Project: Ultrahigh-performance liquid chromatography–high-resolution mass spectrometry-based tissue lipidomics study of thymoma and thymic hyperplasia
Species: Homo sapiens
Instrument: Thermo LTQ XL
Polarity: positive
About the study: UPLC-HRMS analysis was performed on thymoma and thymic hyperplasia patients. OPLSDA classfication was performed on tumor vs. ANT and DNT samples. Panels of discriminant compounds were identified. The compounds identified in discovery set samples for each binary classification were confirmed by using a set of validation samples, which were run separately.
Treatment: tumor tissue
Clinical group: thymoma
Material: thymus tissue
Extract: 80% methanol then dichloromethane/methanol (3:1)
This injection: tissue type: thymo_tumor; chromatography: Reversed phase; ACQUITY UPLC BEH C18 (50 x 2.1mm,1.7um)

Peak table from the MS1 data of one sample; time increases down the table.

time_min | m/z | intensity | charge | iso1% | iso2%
0.77 | 280.263 | 9.2e4 | 1 | 12 | -
0.77 | 336.229 | 8.7e4 | 1 | 13 | -
0.77 | 175.001 | 7.5e4 | - | - | -
0.77 | 258.279 | 6.8e4 | - | - | -
0.77 | 372.309 | 5.8e4 | - | - | -
0.77 | 343.331 | 4.9e4 | - | - | -
0.77 | 621.300 | 3.7e4 | - | - | -
0.77 | 650.134 | 3.1e4 | - | - | -
0.77 | 538.229 | 2.7e4 | - | - | -
0.77 | 576.408 | 2.7e4 | - | - | -
0.77 | 659.256 | 2.6e4 | 1 | 22 | -
0.77 | 678.210 | 2.4e4 | 1 | 31 | -
0.77 | 492.306 | 1.6e4 | - | - | -
0.77 | 620.433 | 1.5e4 | - | - | -
0.77 | 577.403 | 1.3e4 | - | - | -
0.77 | 270.243 | 1.2e4 | - | - | -
0.79 | 476.276 | 1.1e5 | 1 | 14 | -
0.79 | 298.274 | 6.6e4 | - | - | -
0.79 | 532.382 | 6.3e4 | 1 | 22 | -
0.79 | 1141.459 | 4.0e4 | 1 | 90 | -
0.79 | 522.282 | 3.8e4 | - | - | -
0.79 | 553.311 | 3.1e4 | - | - | -
0.79 | 606.293 | 1.8e4 | - | - | -
0.79 | 597.336 | 1.8e4 | - | - | -
0.80 | 400.305 | 1.1e5 | - | - | -
0.80 | 444.331 | 1.0e5 | 1 | 16 | -
0.80 | 1159.506 | 9.1e4 | 1 | 77 | 24
0.80 | 509.286 | 8.8e4 | 1 | 25 | -
0.80 | 488.357 | 8.5e4 | - | - | -
0.80 | 465.260 | 8.5e4 | - | - | -
0.80 | 566.320 | 6.9e4 | - | - | -
0.80 | 421.234 | 4.3e4 | - | - | -
0.80 | 572.297 | 2.9e4 | 1 | 51 | -
0.80 | 389.110 | 2.5e4 | - | - | -
0.80 | 448.340 | 1.7e4 | - | - | -
0.80 | 1019.606 | 1.4e4 | - | - | -
0.80 | 406.137 | 1.2e4 | - | - | -
0.82 | 548.296 | 6.8e4 | - | - | -
0.82 | 356.279 | 6.0e4 | - | - | -
0.82 | 1117.459 | 4.9e4 | 1 | 64 | -
0.82 | 545.321 | 3.3e4 | - | - | -
0.82 | 678.478 | 2.3e4 | - | - | -
0.82 | 1001.559 | 2.2e4 | - | - | -
0.82 | 131.574 | 1.7e4 | - | - | -
0.82 | 640.342 | 1.4e4 | - | - | -
0.82 | 284.294 | 1.2e4 | - | - | -
0.82 | 743.428 | 1.2e4 | - | - | -
0.83 | 1087.668 | 8.6e4 | 1 | 60 | -
0.83 | 114.177 | 7.1e4 | - | - | -
0.83 | 442.351 | 5.7e4 | 1 | 38 | -
0.83 | 1041.533 | 3.0e4 | 1 | 48 | -
0.83 | 198.723 | 2.9e4 | - | - | -
0.83 | 136.086 | 2.8e4 | - | - | -
0.83 | 424.340 | 2.4e4 | - | - | -
0.83 | 611.353 | 2.1e4 | - | - | -
0.83 | 655.380 | 2.1e4 | - | - | -
0.83 | 361.272 | 1.8e4 | - | - | -
0.83 | 1024.629 | 1.6e4 | - | - | -
0.83 | 130.672 | 1.3e4 | - | - | -
0.83 | 299.277 | 1.2e4 | - | - | -
0.85 | 558.293 | 1.1e5 | 1 | 33 | -
0.85 | 1063.669 | 1.1e5 | 1 | 78 | -
0.85 | 503.310 | 9.8e4 | - | - | -
0.85 | 1135.505 | 4.2e4 | 1 | 62 | -
0.85 | 590.423 | 3.8e4 | - | - | -
0.85 | 995.606 | 3.7e4 | 1 | 60 | -
0.85 | 521.355 | 3.3e4 | - | - | -
0.85 | 503.257 | 3.2e4 | - | - | -
0.85 | 398.325 | 2.8e4 | - | - | -
0.85 | 1025.556 | 2.5e4 | 1 | 73 | -
0.85 | 953.560 | 2.2e4 | - | - | -
0.85 | 634.449 | 2.0e4 | - | - | -
0.85 | 125.825 | 1.9e4 | - | - | -
0.85 | 699.403 | 1.5e4 | - | - | -
0.85 | 502.783 | 1.3e4 | - | - | -
0.86 | 1071.637 | 1.0e5 | 1 | 70 | -
0.86 | 452.276 | 9.2e4 | - | - | -
0.86 | 374.362 | 8.8e4 | - | - | -
0.86 | 503.274 | 7.7e4 | - | - | -
0.86 | 125.574 | 5.8e4 | - | - | -
0.86 | 503.329 | 3.7e4 | - | - | -
0.86 | 526.323 | 3.5e4 | - | - | -
0.86 | 1032.598 | 3.5e4 | - | - | -
0.86 | 525.277 | 3.3e4 | - | - | -
0.86 | 567.326 | 3.2e4 | - | - | -
0.86 | 546.395 | 2.9e4 | - | - | -
0.86 | 198.723 | 2.3e4 | - | - | -
0.86 | 572.254 | 2.2e4 | - | - | -
0.86 | 198.726 | 2.0e4 | - | - | -
0.86 | 503.375 | 2.0e4 | - | - | -
0.86 | 503.600 | 1.9e4 | - | - | -
0.86 | 284.331 | 1.6e4 | - | - | -
0.88 | 114.401 | 6.4e4 | - | - | -
0.88 | 400.378 | 5.8e4 | - | - | -
0.88 | 196.839 | 5.6e4 | - | - | -
0.88 | 484.276 | 2.9e4 | 1 | 50 | -
0.88 | 1089.677 | 2.5e4 | 1 | 84 | -
0.88 | 516.247 | 2.1e4 | - | - | -
0.88 | 550.287 | 2.1e4 | - | - | -
0.88 | 1039.687 | 2.0e4 | - | - | -
0.88 | 549.299 | 1.5e4 | - | - | -
0.88 | 523.301 | 1.3e4 | - | - | -
0.88 | 196.758 | 1.2e4 | - | - | -
0.89 | 482.323 | 1.1e5 | 1 | 30 | -
0.89 | 1055.607 | 6.7e4 | 1 | 74 | -
0.89 | 502.236 | 5.0e4 | - | - | -
0.89 | 1039.668 | 4.0e4 | 1 | 65 | -
0.89 | 955.574 | 3.9e4 | - | - | -
0.89 | 198.714 | 3.6e4 | - | - | -
0.89 | 520.365 | 3.0e4 | - | - | -
0.89 | 484.283 | 2.5e4 | - | - | -
0.89 | 688.517 | 1.6e4 | - | - | -
0.89 | 132.078 | 1.2e4 | - | - | -
0.91 | 1073.657 | 5.5e4 | 1 | 58 | 50
0.91 | 584.309 | 4.0e4 | - | - | -
0.91 | 273.493 | 3.8e4 | - | - | -
0.91 | 1065.685 | 3.4e4 | - | - | -
0.91 | 566.261 | 3.4e4 | - | - | -
0.91 | 198.720 | 3.2e4 | - | - | -
0.91 | 1025.580 | 3.0e4 | 1 | 96 | -
0.91 | 600.465 | 2.2e4 | - | - | -
0.91 | 574.311 | 2.2e4 | - | - | -
0.91 | 644.491 | 1.5e4 | - | - | -
0.92 | 426.357 | 1.1e5 | 1 | 17 | -
0.92 | 508.337 | 5.4e4 | - | - | -
0.92 | 286.310 | 3.5e4 | - | - | -
0.92 | 480.156 | 1.6e4 | - | - | -
0.92 | 542.260 | 1.4e4 | - | - | -
0.94 | 973.621 | 5.7e4 | 1 | 55 | -
0.94 | 496.311 | 4.8e4 | 1 | 47 | -
0.94 | 1041.685 | 4.8e4 | 1 | 65 | -
0.94 | 556.439 | 4.3e4 | - | - | -
0.94 | 512.414 | 3.8e4 | - | - | -
0.94 | 1015.667 | 3.7e4 | 1 | 59 | -
0.94 | 528.335 | 2.4e4 | - | - | -
0.94 | 198.717 | 2.3e4 | - | - | -
0.94 | 478.321 | 2.0e4 | - | - | -
0.94 | 577.368 | 1.9e4 | - | - | -
0.94 | 621.393 | 1.6e4 | - | - | -
0.94 | 278.247 | 1.5e4 | - | - | -
0.95 | 444.367 | 9.5e4 | 1 | 19 | -
0.95 | 1057.621 | 9.1e4 | 1 | 67 | -
0.95 | 311.305 | 2.2e4 | - | - | -
0.95 | 512.307 | 1.7e4 | - | - | -
0.95 | 355.331 | 1.3e4 | - | - | -
0.95 | 497.625 | 1.3e4 | - | - | -
0.95 | 196.919 | 1.2e4 | - | - | -
0.95 | 910.543 | 1.2e4 | - | - | -
0.97 | 518.320 | 6.7e4 | - | - | -
0.97 | 196.836 | 5.3e4 | - | - | -
0.97 | 124.086 | 4.4e4 | - | - | -
0.97 | 468.388 | 4.1e4 | - | - | -
0.97 | 198.716 | 3.5e4 | - | - | -
0.97 | 478.325 | 3.5e4 | 1 | 42 | -
0.97 | 594.374 | 3.4e4 | 1 | 31 | -
0.97 | 326.305 | 3.3e4 | - | - | -
0.97 | 552.303 | 3.2e4 | - | - | -
0.97 | 1067.702 | 3.2e4 | 1 | 61 | -
0.97 | 429.297 | 2.3e4 | - | - | -
0.97 | 489.317 | 2.1e4 | - | - | -
0.97 | 957.591 | 2.1e4 | - | - | -
0.97 | 132.582 | 1.9e4 | - | - | -
0.97 | 445.291 | 1.6e4 | - | - | -
0.97 | 570.455 | 1.4e4 | - | - | -
0.97 | 124.337 | 1.3e4 | - | - | -
0.97 | 650.399 | 1.2e4 | - | - | -
0.97 | 315.404 | 1.1e4 | - | - | -
0.98 | 560.309 | 1.2e5 | 1 | 24 | -
0.98 | 983.607 | 9.9e4 | 1 | 51 | 19
0.98 | 949.621 | 5.9e4 | 1 | 52 | -
0.98 | 568.278 | 4.2e4 | 1 | 28 | -
0.98 | 424.362 | 3.5e4 | - | - | -
0.98 | 130.590 | 2.2e4 | - | - | -
0.98 | 470.382 | 1.7e4 | - | - | -
0.98 | 1101.683 | 1.5e4 | - | - | -
0.98 | 505.342 | 1.5e4 | - | - | -
0.98 | 441.330 | 1.3e4 | - | - | -
0.98 | 120.065 | 1.1e4 | - | - | -
1.00 | 1043.699 | 1.1e5 | 1 | 43 | -
1.00 | 530.339 | 8.9e4 | 1 | 29 | -
1.00 | 480.320 | 6.9e4 | 1 | 23 | -
1.00 | 530.347 | 5.6e4 | - | - | -
1.00 | 496.383 | 4.7e4 | 1 | 28 | -
1.00 | 523.374 | 3.4e4 | - | - | -
1.00 | 534.449 | 2.6e4 | - | - | -
1.00 | 620.389 | 2.4e4 | - | - | -
1.00 | 530.277 | 2.1e4 | - | - | -
1.00 | 622.405 | 1.9e4 | - | - | -
1.00 | 646.404 | 1.7e4 | - | - | -
1.00 | 530.371 | 1.5e4 | - | - | -
1.00 | 526.429 | 1.5e4 | - | - | -
1.00 | 419.292 | 1.4e4 | - | - | -
1.00 | 982.611 | 1.3e4 | - | - | -
1.00 | 636.383 | 1.3e4 | - | - | -
1.00 | 480.260 | 1.3e4 | - | - | -
1.00 | 497.301 | 1.2e4 | - | - | -
1.01 | 1001.653 | 9.0e4 | 1 | 69 | 19
1.01 | 933.590 | 6.2e4 | 1 | 45 | -
1.01 | 352.295 | 3.3e4 | - | - | -
1.01 | 380.336 | 2.9e4 | - | - | -
1.01 | 414.356 | 2.1e4 | - | - | -
1.01 | 383.325 | 2.1e4 | - | - | -
1.01 | 429.315 | 2.0e4 | - | - | -
1.01 | 389.289 | 1.8e4 | - | - | -
1.01 | 1077.685 | 1.6e4 | - | - | -
1.01 | 254.248 | 1.4e4 | - | - | -
1.01 | 598.384 | 1.2e4 | - | - | -
1.03 | 409.341 | 8.7e4 | 1 | 24 | -
1.03 | 336.310 | 4.6e4 | - | - | -
1.03 | 282.279 | 4.2e4 | - | - | -
1.03 | 463.377 | 4.1e4 | - | - | -
1.03 | 982.592 | 3.7e4 | - | - | -
1.03 | 322.273 | 3.5e4 | - | - | -
1.03 | 128.070 | 2.9e4 | - | - | -
1.03 | 518.262 | 2.8e4 | - | - | -
1.03 | 533.428 | 2.7e4 | - | - | -
1.03 | 462.293 | 2.1e4 | 1 | 37 | -
1.03 | 636.420 | 1.9e4 | - | - | -
1.03 | 662.437 | 1.3e4 | - | - | -
1.03 | 120.078 | 1.3e4 | - | - | -
1.03 | 328.320 | 1.2e4 | - | - | -
1.04 | 556.337 | 1.0e5 | 1 | 27 | -
1.04 | 369.310 | 4.9e4 | - | - | -
1.04 | 423.320 | 2.5e4 | - | - | -
1.04 | 438.377 | 2.0e4 | - | - | -
1.04 | 482.403 | 1.8e4 | - | - | -
1.06 | 402.393 | 7.4e4 | 1 | 18 | -
1.06 | 384.346 | 2.6e4 | - | - | -
1.06 | 1080.633 | 1.7e4 | - | - | -
1.06 | 292.284 | 1.3e4 | - | - | -
1.07 | 574.384 | 9.1e4 | 1 | 23 | -
1.07 | 126.102 | 7.3e4 | - | - | -
1.07 | 394.351 | 2.2e4 | - | - | -
1.07 | 650.435 | 1.9e4 | - | - | -
1.09 | 121.122 | 1.2e5 | - | - | -
1.09 | 196.834 | 1.9e4 | - | - | -
1.09 | 554.173 | 1.8e4 | - | - | -
1.10 | 314.341 | 3.9e4 | 1 | 17 | -
1.10 | 536.368 | 3.2e4 | 1 | 26 | -
1.10 | 808.567 | 2.4e4 | 1 | 40 | -
1.10 | 350.326 | 1.4e4 | - | - | -
1.12 | 454.387 | 5.6e4 | 1 | 20 | -
1.12 | 628.496 | 1.7e4 | 1 | 32 | -
1.13 | 328.295 | 1.1e5 | 1 | 12 | -
1.13 | 468.307 | 4.4e4 | 1 | 20 | -
1.13 | 440.311 | 3.8e4 | 1 | 16 | -
1.13 | 117.138 | 2.9e4 | - | - | -
1.13 | 464.311 | 2.5e4 | 1 | 22 | -
1.13 | 524.273 | 1.6e4 | - | - | -
1.13 | 134.044 | 1.4e4 | - | - | -
1.13 | 354.335 | 1.3e4 | - | - | -
1.15 | 600.400 | 3.2e4 | 1 | 35 | -
1.15 | 270.315 | 2.5e4 | - | - | -
1.15 | 584.470 | 2.1e4 | 1 | 40 | -
1.15 | 534.389 | 1.9e4 | - | - | -
1.15 | 366.250 | 1.3e4 | - | - | -
1.15 | 313.284 | 1.2e4 | - | - | -
1.15 | 373.352 | 1.1e4 | - | - | -
1.16 | 177.033 | 3.6e4 | - | - | -
1.16 | 540.444 | 2.0e4 | 1 | 31 | -
1.16 | 436.340 | 1.8e4 | - | - | -
1.16 | 449.346 | 1.5e4 | - | - | -
1.16 | 466.327 | 1.2e4 | - | - | -
1.18 | 376.292 | 9.0e4 | 1 | 11 | -
1.18 | 318.300 | 2.7e4 | - | - | -
1.18 | 622.405 | 2.1e4 | 1 | 39 | -
1.18 | 230.248 | 1.8e4 | - | - | -
1.18 | 116.143 | 1.6e4 | - | - | -
1.18 | 147.112 | 1.3e4 | - | - | -
1.18 | 427.297 | 1.2e4 | - | - | -
1.19 | 506.418 | 1.6e4 | 1 | 34 | -
1.19 | 415.209 | 1.2e4 | - | - | -
1.21 | 511.519 | 9.6e4 | 1 | 21 | -
1.21 | 524.326 | 2.0e4 | - | - | -
1.21 | 496.418 | 2.0e4 | 1 | 30 | -
1.21 | 524.304 | 1.2e4 | - | - | -
1.23 | 525.388 | 2.2e4 | - | - | -
1.23 | 273.290 | 2.0e4 | - | - | -
1.23 | 386.398 | 1.5e4 | - | - | -
1.24 | 1025.653 | 6.5e4 | 1 | 53 | 18
1.24 | 562.325 | 4.8e4 | 1 | 19 | -
1.24 | 425.372 | 2.3e4 | - | - | -
1.24 | 1067.699 | 1.6e4 | - | - | -
1.24 | 561.533 | 1.5e4 | 1 | 33 | -
1.24 | 1073.745 | 1.5e4 | - | - | -
1.24 | 131.094 | 1.5e4 | - | - | -
1.24 | 198.714 | 1.4e4 | - | - | -
1.24 | 1051.670 | 1.2e4 | 1 | 54 | -
1.26 | 506.354 | 2.2e4 | 1 | 21 | -
1.26 | 196.829 | 2.2e4 | - | - | -
1.26 | 452.393 | 1.8e4 | - | - | -
1.26 | 273.493 | 1.4e4 | - | - | -
1.26 | 1003.668 | 1.2e4 | - | - | -
1.27 | 411.356 | 1.5e4 | - | - | -
1.27 | 1031.699 | 1.1e4 | 1 | 64 | -
1.29 | 391.305 | 2.6e4 | 1 | 23 | -
1.29 | 128.070 | 1.9e4 | - | - | -
1.29 | 437.372 | 1.2e4 | - | - | -
1.30 | 282.288 | 2.4e4 | 1 | 23 | -
1.30 | 196.832 | 2.0e4 | - | - | -
1.30 | 1009.622 | 1.5e4 | 1 | 48 | -
1.30 | 437.192 | 1.3e4 | - | - | -
1.32 | 105.042 | 4.6e4 | - | - | -
1.32 | 453.166 | 3.5e4 | 1 | 21 | -
1.32 | 353.265 | 3.1e4 | 1 | 15 | -
1.32 | 228.195 | 2.9e4 | - | - | -
1.32 | 634.536 | 1.7e4 | 1 | 35 | -
1.32 | 1007.605 | 1.6e4 | 1 | 69 | -
1.32 | 424.281 | 1.5e4 | - | - | -
1.32 | 706.503 | 1.3e4 | - | - | -
1.33 | 983.607 | 7.1e4 | 1 | 54 | 13
1.33 | 707.500 | 5.5e4 | 1 | 40 | -
1.33 | 244.190 | 4.3e4 | - | - | -
1.33 | 691.526 | 2.7e4 | 1 | 35 | -
1.33 | 408.307 | 2.2e4 | 1 | 24 | -
1.33 | 417.321 | 2.0e4 | - | - | -
1.33 | 576.400 | 1.9e4 | 1 | 49 | -
1.33 | 520.278 | 1.6e4 | 1 | 27 | -
1.33 | 989.653 | 1.6e4 | 1 | 68 | -
1.33 | 625.530 | 1.4e4 | - | - | -
1.33 | 364.341 | 1.4e4 | - | - | -
1.35 | 370.276 | 1.1e5 | 1 | 12 | -
1.35 | 348.310 | 2.5e4 | - | - | -
1.35 | 196.833 | 1.8e4 | - | - | -
1.35 | 406.327 | 1.2e4 | - | - | -
1.37 | 296.294 | 1.5e4 | - | - | -
1.38 | 196.836 | 1.5e4 | - | - | -
1.40 | 534.353 | 2.8e4 | 1 | 25 | -
1.40 | 114.065 | 1.9e4 | - | - | -
1.40 | 616.174 | 1.6e4 | 1 | 40 | -
1.43 | 296.715 | 5.3e4 | - | - | -
1.43 | 295.274 | 2.8e4 | - | - | -
1.43 | 147.112 | 1.2e4 | - | - | -
1.45 | 162.112 | 1.2e5 | 1 | 6 | -
1.45 | 460.268 | 5.8e4 | 1 | 17 | -
1.45 | 628.192 | 2.0e4 | 1 | 28 | -
1.46 | 426.465 | 1.6e4 | 1 | 40 | -
1.48 | 538.384 | 1.6e4 | 1 | 21 | -
1.48 | 536.405 | 1.2e4 | - | - | -
1.53 | 456.403 | 2.2e4 | 1 | 23 | -
1.58 | 356.326 | 6.9e4 | 1 | 9 | -
1.58 | 436.341 | 3.2e4 | - | - | -
1.60 | 468.343 | 2.4e4 | 1 | 19 | -
1.60 | 401.384 | 1.9e4 | 1 | 15 | -
1.60 | 703.504 | 1.2e4 | 2 | 72 | -
1.62 | 382.342 | 6.3e4 | 1 | 8 | -
1.62 | 681.492 | 2.3e4 | 2 | 50 | -
1.62 | 427.399 | 1.6e4 | 1 | 25 | -
1.64 | 145.169 | 7.7e4 | - | - | -
1.64 | 477.378 | 1.5e4 | 1 | 24 | -
1.66 | 659.479 | 2.3e4 | 2 | 64 | -
1.67 | 117.138 | 6.6e4 | - | - | -
1.67 | 324.216 | 1.6e4 | - | - | -
1.69 | 429.403 | 1.3e4 | - | - | -
1.69 | 172.133 | 1.3e4 | - | - | -
1.71 | 637.466 | 2.6e4 | 2 | 63 | -
1.73 | 788.541 | 1.3e4 | 1 | 43 | -
1.74 | 355.331 | 6.5e4 | 1 | 13 | -
1.74 | 565.565 | 2.7e4 | 1 | 26 | -
1.74 | 615.453 | 2.4e4 | 2 | 74 | -
1.74 | 790.556 | 1.9e4 | 1 | 45 | 14
1.78 | 118.086 | 1.2e5 | - | - | -
1.78 | 492.351 | 4.3e4 | 1 | 15 | -
1.80 | 306.276 | 2.1e4 | 1 | 15 | -
1.80 | 591.580 | 1.4e4 | - | - | -
1.80 | 615.577 | 1.3e4 | 1 | 43 | -
1.81 | 332.292 | 7.8e4 | 1 | 11 | -
1.81 | 301.321 | 5.4e4 | 1 | 14 | -
1.81 | 578.416 | 5.3e4 | 1 | 23 | 4
1.83 | 283.274 | 6.3e4 | 1 | 7 | -
1.83 | 552.400 | 3.6e4 | 1 | 23 | -
1.83 | 641.593 | 2.1e4 | 1 | 38 | -
1.83 | 365.313 | 1.5e4 | - | - | -
1.86 | 571.427 | 1.8e4 | 2 | 44 | -
1.88 | 309.289 | 1.5e4 | 1 | 20 | -
1.92 | 436.341 | 4.3e4 | - | - | -
1.92 | 549.414 | 1.9e4 | 2 | 51 | -
1.92 | 355.367 | 1.7e4 | - | - | -
1.95 | 104.070 | 4.9e4 | - | - | -
1.95 | 527.401 | 1.3e4 | 2 | 49 | -
1.97 | 536.369 | 2.1e4 | 1 | 21 | -
1.97 | 419.336 | 1.7e4 | 1 | 20 | -
1.99 | 510.353 | 1.5e4 | 1 | 20 | -
2.02 | 747.591 | 9.5e4 | 1 | 33 | 7
2.02 | 741.580 | 4.4e4 | 1 | 30 | 8
2.02 | 763.563 | 3.4e4 | 1 | 43 | 9
2.02 | 381.296 | 2.3e4 | 1 | 12 | -
2.02 | 489.334 | 1.8e4 | 1 | 20 | -
2.02 | 746.592 | 1.7e4 | - | - | -
2.02 | 741.636 | 1.2e4 | - | - | -
2.04 | 742.635 | 7.2e4 | 1 | 33 | 7
2.04 | 429.278 | 3.4e4 | 1 | 16 | -
2.06 | 770.667 | 1.1e5 | 1 | 32 | 7
2.06 | 368.424 | 4.8e4 | 1 | 15 | -
2.06 | 376.341 | 2.8e4 | - | - | -
2.08 | 814.557 | 2.5e4 | 1 | 38 | -
2.08 | 769.668 | 1.5e4 | - | - | -
2.10 | 123.055 | 6.4e4 | - | - | -
2.11 | 504.404 | 1.4e4 | - | - | -
2.13 | 130.086 | 3.5e4 | - | - | -
